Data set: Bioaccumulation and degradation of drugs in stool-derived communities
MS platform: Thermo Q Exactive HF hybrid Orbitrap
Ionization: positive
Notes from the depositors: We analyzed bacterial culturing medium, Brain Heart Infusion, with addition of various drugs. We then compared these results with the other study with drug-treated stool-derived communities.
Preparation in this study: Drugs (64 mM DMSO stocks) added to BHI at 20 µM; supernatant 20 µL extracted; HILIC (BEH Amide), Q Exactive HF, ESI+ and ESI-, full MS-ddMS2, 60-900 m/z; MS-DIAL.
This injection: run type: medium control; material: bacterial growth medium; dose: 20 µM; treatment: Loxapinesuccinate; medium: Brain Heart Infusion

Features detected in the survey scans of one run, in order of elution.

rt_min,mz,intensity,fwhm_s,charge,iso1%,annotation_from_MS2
0.58,61.011,2.4e7,2,-,-,
0.58,79.022,5.6e9,3,1,3,
0.58,144.988,3.3e7,5,-,-,
0.58,402.890,5.2e6,5,-,-,
0.59,256.960,8.8e7,7,1,5,
0.59,110.060,3.5e7,8,-,-,C6H8NO+
0.59,101.004,7.3e6,5,-,-,
0.59,254.965,6.8e6,5,-,-,
0.59,157.035,1.1e9,6,1,4,C4H13O2S2+
0.60,79.022,6.0e9,3,1,0,
0.60,158.035,1.7e7,6,-,-,
0.61,80.021,5.6e7,8,-,-,
0.61,120.048,1.1e7,11,-,-,
0.62,80.025,1.5e8,6,-,-,
0.62,80.021,5.3e7,2,-,-,
0.62,157.029,8.1e6,7,-,-,
0.62,156.998,5.2e6,4,-,-,
0.63,63.998,3.1e7,9,-,-,
0.63,61.011,2.5e7,7,-,-,
0.63,157.073,4.9e6,3,-,-,
0.64,79.022,6.0e9,3,-,-,
0.64,123.055,7.9e7,3,1,6,Nicotinamide; C6H6N2O [M+H]+
0.64,82.021,1.0e7,8,-,-,
0.65,183.113,6.2e6,7,-,-,C9H15N2O2+
0.66,79.022,4.2e9,2,-,-,
0.67,273.950,7.6e6,4,-,-,
0.68,261.124,1.6e7,4,1,19,C14H17N2O3+
0.68,169.097,6.6e6,5,-,-,C8H13N2O2+
0.68,182.129,5.4e6,4,-,-,
0.69,126.055,9.2e6,5,-,-,C6H8NO2+
0.69,218.139,7.7e6,5,-,-,C10H20NO4+
0.70,199.108,5.4e6,4,-,-,
0.71,219.973,3.6e7,8,-,-,
0.71,79.035,1.6e7,3,-,-,
0.71,79.010,7.8e6,2,-,-,
0.72,81.017,1.4e8,4,-,-,
0.72,86.060,2.6e7,1,1,6,
0.72,155.082,5.8e6,3,-,-,
0.72,80.025,4.1e7,2,-,-,
0.72,146.081,2.0e7,2,1,7,
0.72,79.009,1.3e7,2,-,-,
0.74,80.025,5.8e7,5,-,-,
0.74,79.035,6.9e6,3,-,-,
0.74,193.170,7.5e6,7,1,19,C12H21N2+
0.76,328.121,1.7e9,7,1,19,Loxapine; C18H18ClN3O [M+H]+
0.76,82.029,1.8e7,7,-,-,
0.76,82.031,1.3e7,7,-,-,
0.76,271.063,6.9e6,4,-,-,
0.76,82.528,5.8e6,5,-,-,
0.77,164.564,2.8e7,4,2,17,
0.77,165.563,8.3e6,7,2,33,
0.78,179.154,1.4e7,7,1,12,
0.80,141.959,7.0e6,15,-,-,
0.81,79.022,3.5e8,7,-,-,
0.81,182.985,2.4e7,15,1,6,
0.81,213.139,7.5e6,6,-,-,C14H17N2+
0.82,165.139,2.2e7,6,1,11,C10H17N2+
0.83,191.154,8.3e6,5,1,12,C12H19N2+
0.85,199.123,1.0e7,6,1,13,C13H15N2+
0.85,293.113,6.2e6,4,-,-,
0.86,185.092,6.0e6,4,1,10,
0.86,250.116,5.8e6,5,1,11,
0.88,298.097,8.0e7,5,1,12,5'-methylthioadenosine; C11H15N5O3S [M+H]+
0.88,228.134,5.8e7,6,1,10,C10H18N3O3+
0.88,151.123,3.3e7,7,-,-,C9H15N2+
0.88,211.108,1.2e7,5,1,12,C10H15N2O3+
0.89,213.123,5.8e6,6,-,-,
0.91,124.087,7.3e6,12,-,-,C6H10N3+
0.92,185.107,1.3e7,6,1,11,C12H13N2+
0.92,88.112,5.7e6,19,-,-,
0.92,243.134,9.6e6,5,1,12,C11H19N2O4+
0.92,262.119,5.6e6,6,1,19,C13H16N3O3+
0.94,61.040,5.0e6,5,-,-,
0.94,186.076,6.5e6,6,1,8,C8H12NO4+
0.96,183.092,6.3e6,4,-,-,
0.96,220.118,6.0e7,4,1,9,
0.98,79.022,1.3e8,12,-,-,
0.98,242.150,7.1e7,10,-,-,
0.99,199.108,3.5e7,8,1,9,C9H15N2O3+
1.00,225.123,1.3e7,10,1,12,C11H17N2O3+
1.00,264.132,1.3e7,9,1,12,
1.00,243.154,5.5e6,9,-,-,
1.00,255.006,5.0e6,6,1,10,
1.02,132.102,2.2e7,10,1,6,C6H14NO2+
1.02,411.260,2.1e7,9,1,22,C20H35N4O5+
1.02,175.108,1.2e7,5,1,8,
1.02,185.092,1.2e7,7,1,9,C8H13N2O3+
1.03,276.134,7.0e6,9,1,18,C14H18N3O3+
1.03,86.097,6.6e6,8,1,6,
1.04,124.039,3.6e7,5,1,6,C6H6NO2+
1.05,214.119,1.3e7,7,1,10,C9H16N3O3+
1.06,330.203,1.2e7,11,1,17,
1.06,427.255,9.8e6,9,1,22,C20H35N4O6+
1.06,215.139,5.2e6,9,1,11,
1.07,102.128,1.0e7,15,-,-,C6H16N+
1.08,124.087,7.2e6,2,-,-,C6H10N3+
1.08,227.103,4.2e7,4,1,10,
1.08,209.092,9.0e6,9,1,9,C10H13N2O3+
1.08,140.082,8.6e6,7,1,7,C6H10N3O+
1.08,246.091,5.3e6,7,-,-,C9H16N3O3S+
